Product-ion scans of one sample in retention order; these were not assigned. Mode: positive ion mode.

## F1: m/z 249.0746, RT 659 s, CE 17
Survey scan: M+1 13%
mass/charge;I(rel)
249.0738;100
223.9765;35
114.1245;26
111.0911;19
122.0434;17
111.0548;17
145.0273;14
116.0704;14
232.0754;13
109.0291;12
202.0813;11
230.1060;11
215.0002;11
187.0725;10
213.0943;10
231.0650;8
168.0131;8
158.0830;7
147.0420;7
196.9636;7
122.9919;7
123.0268;7
157.0944;7
149.0251;6
202.9283;6
175.0354;6
118.0637;6
233.1008;6
185.1103;5
202.1061;5
220.0798;5
196.0958;4
205.0823;4
221.1091;4
110.0579;4
133.0247;3

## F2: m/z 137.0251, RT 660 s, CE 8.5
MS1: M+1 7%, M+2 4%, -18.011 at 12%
mass/charge;I(rel)
137.0248;100
121.0373;18
119.0136;15
110.0717;10
120.0121;5
110.0287;5
122.0376;4
120.9993;1

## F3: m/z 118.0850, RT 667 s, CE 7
mass/charge;I(rel)
118.0848;100
100.0160;2

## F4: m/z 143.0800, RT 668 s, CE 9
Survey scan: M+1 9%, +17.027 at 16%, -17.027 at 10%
mass/charge;I(rel)
143.0795;100
128.0625;7
102.0528;5
124.0842;5
103.0195;5
126.1246;4
125.0591;3
128.1162;2
131.0490;2
101.0767;1

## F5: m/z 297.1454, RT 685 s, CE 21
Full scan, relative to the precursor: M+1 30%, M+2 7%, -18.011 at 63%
mass/charge;I(rel)
176.0709;100
280.1203;66
238.1090;58
297.1430;55
261.1216;52
212.0907;48
100.0739;48
127.0356;38
115.0841;31
279.1368;28
141.0989;25
262.1227;20
119.0150;20
202.0896;17
135.0054;17
140.1230;16
243.1215;16
150.0613;15
119.0838;15
196.0373;15
101.0554;14
158.0783;14
123.1116;14
190.0893;13
182.1231;12
139.0828;12
106.0568;12
211.1008;12
253.1967;12
126.0894;12
111.0911;12
106.0301;11
196.0832;11
255.1326;11
148.0414;11
112.0727;11

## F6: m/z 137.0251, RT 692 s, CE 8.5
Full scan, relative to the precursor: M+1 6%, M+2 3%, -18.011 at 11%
mass/charge;I(rel)
137.0248;100
122.0357;27
105.0159;9
123.0307;8
120.0474;7
121.0415;3
121.0261;3

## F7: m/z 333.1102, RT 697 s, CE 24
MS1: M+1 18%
mass/charge;I(rel)
333.1113;100
171.0625;25
219.0113;23
138.9496;21
113.1067;20
307.1657;16
135.0104;15
159.0448;15
130.0504;14
319.1528;14
222.9627;13
143.0791;13
114.0533;12
190.9796;12
127.0852;12
162.9892;12
134.0256;12
110.0826;11
115.0855;10
129.0998;10
139.1105;10
198.0368;10
138.9686;10
141.0154;9
131.0526;9
254.0769;9
133.0300;9
132.0632;9
240.0783;9
135.0420;9
178.9788;8
138.0990;8
180.9928;8
141.1229;8
297.1590;8
125.0703;8

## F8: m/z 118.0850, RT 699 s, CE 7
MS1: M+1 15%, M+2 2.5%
mass/charge;I(rel)
118.0846;100
103.0511;4

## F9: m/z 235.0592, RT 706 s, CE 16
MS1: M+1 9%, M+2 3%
mass/charge;I(rel)
235.0586;100
217.0448;9
194.9759;7
104.1012;7
216.0843;7
142.0968;6
130.0544;6
207.0834;5
158.9971;5
124.0718;4
187.1154;4
120.1007;3
170.0732;3
173.0780;3
219.0115;2
177.0045;2
164.1078;1
132.0993;1

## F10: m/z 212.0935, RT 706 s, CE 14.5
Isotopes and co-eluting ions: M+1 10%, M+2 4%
mass/charge;I(rel)
176.0716;100
212.0934;46
147.0460;27
177.0722;23
121.0283;18
123.0078;18
120.9957;10
194.0386;9
152.0333;8
108.9930;8
136.9304;7
115.0195;6
116.9984;6
195.0542;5
131.0490;5
150.0523;5
143.0783;5
155.0366;5
134.0240;4
154.9834;4
151.0728;4
158.0607;4
126.1012;4
148.0488;4
142.0508;4
142.0930;4
110.0606;3
184.0505;3
140.0493;3
155.0784;3
103.0241;3
194.0830;2

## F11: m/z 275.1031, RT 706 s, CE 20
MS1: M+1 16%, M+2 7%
mass/charge;I(rel)
159.0461;100
204.0671;84
229.0977;50
131.0140;49
275.1042;37
257.0951;32
103.0202;19
130.0474;14
158.0623;12
128.0685;11
258.1237;10
141.0356;9
113.0055;8
215.0443;8
176.0705;8
152.1029;8
258.0931;8
186.0548;7
230.0990;7
246.0862;7
117.0028;7
133.0300;7
116.0149;7
160.0645;7
143.0807;7
143.0200;6
231.0841;6
166.1300;6
148.0404;6
118.9949;6
135.0112;6
102.0884;5
125.0674;5
184.0883;5
216.0631;5
115.0343;5

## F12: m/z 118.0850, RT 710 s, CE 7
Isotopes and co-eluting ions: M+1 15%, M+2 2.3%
mass/charge;I(rel)
118.0845;100
116.9986;13
117.0681;3
118.1318;1

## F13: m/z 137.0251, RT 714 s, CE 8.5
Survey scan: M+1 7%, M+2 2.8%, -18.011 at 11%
mass/charge;I(rel)
137.0250;100
119.0348;18
119.0151;10
123.0382;7
122.0362;6
119.0868;5
108.0510;4
109.0618;3
105.0228;3
111.0420;3
107.0075;1

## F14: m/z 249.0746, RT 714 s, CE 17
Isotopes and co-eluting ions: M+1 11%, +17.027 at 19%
mass/charge;I(rel)
249.0775;100
223.9753;90
119.0877;41
129.0356;40
176.0170;38
112.1006;36
188.0886;34
104.0685;31
104.1040;26
147.1054;23
113.0029;23
188.1028;21
135.0122;21
175.0170;19
196.9636;19
141.1355;19
232.0650;17
188.0694;17
167.1356;17
214.0479;17
130.0715;14
193.0983;14
105.0335;14
233.0902;14
130.0480;13
202.0661;11
198.1103;11
115.0557;11
220.0834;10
180.9623;10
102.0567;10
142.0881;10
207.0570;10
132.9590;7
119.0116;5
230.1049;4

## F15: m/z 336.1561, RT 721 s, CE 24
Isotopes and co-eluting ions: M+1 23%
mass/charge;I(rel)
336.1566;100
265.1202;95
159.0432;18
219.0114;17
202.0868;16
100.0747;16
261.0585;15
138.9478;10
194.9770;9
238.1096;9
135.0085;9
266.1188;9
318.1453;7
127.1204;6
247.1091;6
126.0781;6
115.0823;5
220.9911;5
259.0979;5
121.0301;5
321.1412;5
108.9950;5
164.9641;4
109.0762;4
112.0841;4
127.0849;4
200.9986;4
197.1284;4
215.0663;3
128.0880;3
141.0989;3
122.0285;3
162.9861;3
125.1020;3
155.0805;3
175.0410;3

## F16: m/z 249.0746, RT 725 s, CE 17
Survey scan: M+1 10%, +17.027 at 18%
mass/charge;I(rel)
223.9727;100
174.0834;84
233.0923;57
100.0753;54
178.0954;46
196.9601;46
204.1165;40
145.0304;38
202.1100;35
133.0262;33
202.0911;30
176.0552;29
152.0675;26
130.0503;26
130.1217;23
221.0938;23
131.0132;23
166.1201;23
142.0473;22
115.0408;20
189.0333;20
141.0527;20
131.0584;18
214.9996;18
178.1088;15
120.0626;15
179.0842;14
195.0779;13
150.0867;12
231.0649;10
147.0907;5
204.0264;4
230.1272;4

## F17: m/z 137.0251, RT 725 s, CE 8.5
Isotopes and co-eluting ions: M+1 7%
mass/charge;I(rel)
137.0251;100
119.0121;19
108.0422;9
122.0330;7
110.0241;2

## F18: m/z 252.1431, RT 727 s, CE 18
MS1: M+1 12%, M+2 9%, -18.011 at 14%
mass/charge;I(rel)
104.1054;100
252.1442;19
132.1006;13
223.9744;9
116.0676;8
179.0413;5
114.1262;4
119.0501;4
235.0994;3
102.0532;3
124.0375;3
136.0618;3
218.0808;3
136.9299;3
152.9653;3
158.9772;3
175.0356;2
181.0016;2
216.1195;2
234.0744;2
103.0371;2
178.0375;2
133.1029;2

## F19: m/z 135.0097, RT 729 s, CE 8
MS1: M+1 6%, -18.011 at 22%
mass/charge;I(rel)
135.0099;100
107.0137;11
105.0007;10
119.0116;2
122.0487;1

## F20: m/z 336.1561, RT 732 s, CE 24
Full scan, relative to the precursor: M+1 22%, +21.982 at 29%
mass/charge;I(rel)
336.1569;100
265.1192;77
135.0094;19
219.0119;15
126.0774;15
202.0863;11
121.0305;10
127.0859;9
266.1192;9
100.0754;9
159.0464;8
109.0760;8
201.0029;8
194.9761;7
162.9873;7
138.0995;7
141.1016;7
128.0682;7
136.0112;7
291.1289;7
126.0892;6
261.0616;6
190.9793;6
180.9983;5
140.0907;5
321.1456;5
220.0125;5
131.1000;5
291.1650;5
263.1441;5
155.0800;5
247.1108;5
139.1077;5
101.1056;5
155.1172;4
266.1403;4

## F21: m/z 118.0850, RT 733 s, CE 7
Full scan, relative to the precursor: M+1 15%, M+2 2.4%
mass/charge;I(rel)
118.0848;100
103.0481;1

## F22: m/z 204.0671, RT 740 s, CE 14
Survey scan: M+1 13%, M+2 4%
mass/charge;I(rel)
159.0452;100
103.0196;70
204.0674;37
131.0145;35
176.0735;12
158.0785;11
147.0463;9
111.0976;9
141.0349;9
104.0206;8
116.9990;6
186.0603;6
101.0041;6
148.0440;5
127.0185;5
160.0511;5
144.0088;5
116.0330;5
113.0210;4
115.0819;4
130.0351;4
116.0666;3
133.0099;3
156.0965;3
185.1343;3
115.0558;3
121.0261;3
162.0747;3
157.1031;3
116.0178;3
118.9774;3
159.0864;3
132.0437;2
107.0129;2
145.0261;2
144.0989;2

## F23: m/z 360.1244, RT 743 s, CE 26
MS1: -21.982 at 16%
mass/charge;I(rel)
198.0718;100
152.0669;49
360.1226;12
199.0738;8
255.0767;6
145.0473;6
156.9607;6
127.0382;5
141.0655;4
100.0752;4
180.0590;4
141.1013;4
211.9722;4
155.0807;3
113.0696;3
138.9510;3
257.0772;3
162.0525;3
124.0835;3
214.1069;3
103.0372;3
154.0105;3
343.2392;3
172.0927;2
220.9693;2
149.0676;2
240.1346;2
272.0714;2
263.0160;2
200.0761;2
153.1039;2
107.0455;2
157.0290;2

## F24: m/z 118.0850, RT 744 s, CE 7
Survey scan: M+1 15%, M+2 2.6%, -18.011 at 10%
mass/charge;I(rel)
118.0851;100
101.0068;2

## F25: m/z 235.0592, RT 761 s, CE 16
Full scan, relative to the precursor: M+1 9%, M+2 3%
mass/charge;I(rel)
235.0588;100
216.0839;13
203.1569;13
122.0575;11
175.9165;10
130.0860;7
151.0086;4
131.0132;4
190.1058;3
188.0723;3
174.1124;3
217.0485;2
131.0810;2
178.0757;2

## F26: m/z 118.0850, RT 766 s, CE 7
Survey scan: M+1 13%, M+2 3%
mass/charge;I(rel)
118.0848;100
103.0513;4

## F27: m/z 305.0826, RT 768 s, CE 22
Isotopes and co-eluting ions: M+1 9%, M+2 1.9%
mass/charge;I(rel)
305.0824;100
115.0348;87
157.0434;17
195.0269;10
113.1059;9
203.0476;6
111.0530;5
161.0521;4
232.9895;4
211.0502;4
196.0228;4
170.0764;4
169.0914;3
141.1022;3
171.0315;3
174.8742;2
122.0577;2

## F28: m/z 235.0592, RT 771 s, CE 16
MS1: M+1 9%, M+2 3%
mass/charge;I(rel)
235.0583;100
171.0634;6
141.0359;6
217.0882;4
171.0919;4
138.9469;4
135.0085;3
124.0415;3
116.0722;3
188.1171;2
148.9720;2
125.0396;2
217.0427;2
176.0921;2

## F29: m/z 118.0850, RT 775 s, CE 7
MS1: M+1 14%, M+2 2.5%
mass/charge;I(rel)
118.0846;100
101.0040;2

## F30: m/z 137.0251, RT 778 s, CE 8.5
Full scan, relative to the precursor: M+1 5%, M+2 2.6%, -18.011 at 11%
mass/charge;I(rel)
137.0246;100
119.0141;24
119.0348;21
109.0396;10
107.0012;4
120.0174;3
107.0130;2
105.9911;1

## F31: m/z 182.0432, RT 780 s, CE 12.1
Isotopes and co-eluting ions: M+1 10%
mass/charge;I(rel)
182.0430;100
124.0377;9
137.0450;8
138.0498;5
136.0356;3
164.0294;3
155.1019;3
124.9982;3
120.9946;3
139.0825;3
104.1065;2
114.0074;2
117.0678;2
151.0728;2
111.0090;2
136.0730;2
123.0401;1
166.0540;1
113.0664;1
121.0288;1
164.0849;1
110.0756;1
125.0943;1
128.0917;1
135.0058;1
102.0427;1
112.0943;1
119.0458;1
124.0951;1
165.0678;1
163.0777;1
154.0625;1

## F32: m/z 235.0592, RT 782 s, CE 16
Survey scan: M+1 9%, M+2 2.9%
mass/charge;I(rel)
235.0583;100
177.0547;18
130.0346;17
123.0035;14
192.0655;11
194.9757;9
188.1219;8
219.1135;6
182.0814;6
139.1235;4
158.0825;4
159.0429;4
122.0605;4
174.1098;3
151.0394;2

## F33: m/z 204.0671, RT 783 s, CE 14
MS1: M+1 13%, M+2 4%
mass/charge;I(rel)
159.0462;100
131.0135;39
103.0191;38
204.0665;28
132.0120;11
141.0348;8
107.0151;8
115.0184;8
116.9964;7
130.0306;6
160.0500;6
119.0117;6
135.0112;6
185.1370;5
118.0524;5
114.0094;5
104.0193;5
144.0628;5
128.0681;5
113.0659;5
113.0061;5
126.0542;5
186.0582;4
185.0893;4
143.0314;4
127.0182;4
133.0621;4
143.0872;4
124.0835;4
162.0257;4
147.0436;4
158.1178;4
133.0295;4
101.0150;4
115.0821;4
160.0946;3

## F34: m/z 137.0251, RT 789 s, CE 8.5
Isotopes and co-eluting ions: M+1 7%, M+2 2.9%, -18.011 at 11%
mass/charge;I(rel)
137.0251;100
119.0157;17
109.0621;7
110.0353;6
104.9997;4

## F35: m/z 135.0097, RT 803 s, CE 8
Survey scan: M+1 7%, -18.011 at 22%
mass/charge;I(rel)
135.0092;100
104.9995;8
104.9849;4
119.0334;3
119.0154;2
107.0021;2
107.0120;1
104.8801;1

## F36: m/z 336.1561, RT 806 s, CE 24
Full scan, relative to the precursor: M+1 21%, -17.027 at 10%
mass/charge;I(rel)
265.1187;100
336.1552;80
266.1168;17
219.0082;15
321.1451;14
238.1080;11
127.0847;11
164.9651;9
229.0960;9
194.9758;9
261.0602;9
135.0090;8
115.0849;8
243.0468;8
247.1071;7
252.1212;7
178.0484;6
246.8183;6
157.0461;6
200.9982;6
109.0753;6
156.9585;5
159.0468;5
121.0314;5
108.9928;5
208.9871;5
142.0938;5
291.1327;5
129.0160;4
190.9796;4
130.0462;4
198.1234;4
145.0472;4
103.0193;4
305.1546;4
308.1622;4

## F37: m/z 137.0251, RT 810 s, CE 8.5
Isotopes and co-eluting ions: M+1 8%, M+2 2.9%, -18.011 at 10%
mass/charge;I(rel)
137.0245;100
119.0143;16
119.0304;9
107.9991;3
120.0402;2
125.1028;2
109.0203;2
108.9945;1
108.0156;1
121.0414;1

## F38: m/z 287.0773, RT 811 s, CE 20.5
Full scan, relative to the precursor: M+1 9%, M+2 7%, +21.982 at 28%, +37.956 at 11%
mass/charge;I(rel)
186.0739;100
103.0366;31
104.9991;25
104.0701;19
159.0457;12
149.0238;11
131.0143;11
103.0193;11
287.0807;10
269.0642;9
198.1251;8
100.1137;8
142.0832;8
107.0134;6
151.0032;6
155.0799;6
117.0551;6
259.1147;6
141.0358;5
169.0968;5
116.0703;5
136.0962;4
114.0531;4
177.1011;4
132.0121;4
113.0686;4
229.0820;4
113.0029;4
167.0335;4
242.1299;4
127.0848;4
155.1154;4
250.1121;4
128.0681;3
255.0373;3
176.0733;3

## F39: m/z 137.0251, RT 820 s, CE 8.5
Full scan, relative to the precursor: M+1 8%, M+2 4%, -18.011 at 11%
mass/charge;I(rel)
137.0248;100
119.0155;36
120.0435;5
110.0325;3

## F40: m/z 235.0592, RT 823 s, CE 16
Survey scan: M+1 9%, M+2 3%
mass/charge;I(rel)
235.0587;100
217.0479;9
138.9477;7
120.0092;6
151.1107;5
218.0498;4
113.1066;4
172.0352;4
190.1095;4
159.0473;4
174.0742;4
142.0847;3
160.0417;3
217.0731;3
147.0759;3
147.0378;3

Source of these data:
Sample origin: Homo sapiens
Acquired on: Agilent 6550 QTOF
Method: HILIC positive mode
Clinical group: unexplained infertility
Material: follicular fluid
This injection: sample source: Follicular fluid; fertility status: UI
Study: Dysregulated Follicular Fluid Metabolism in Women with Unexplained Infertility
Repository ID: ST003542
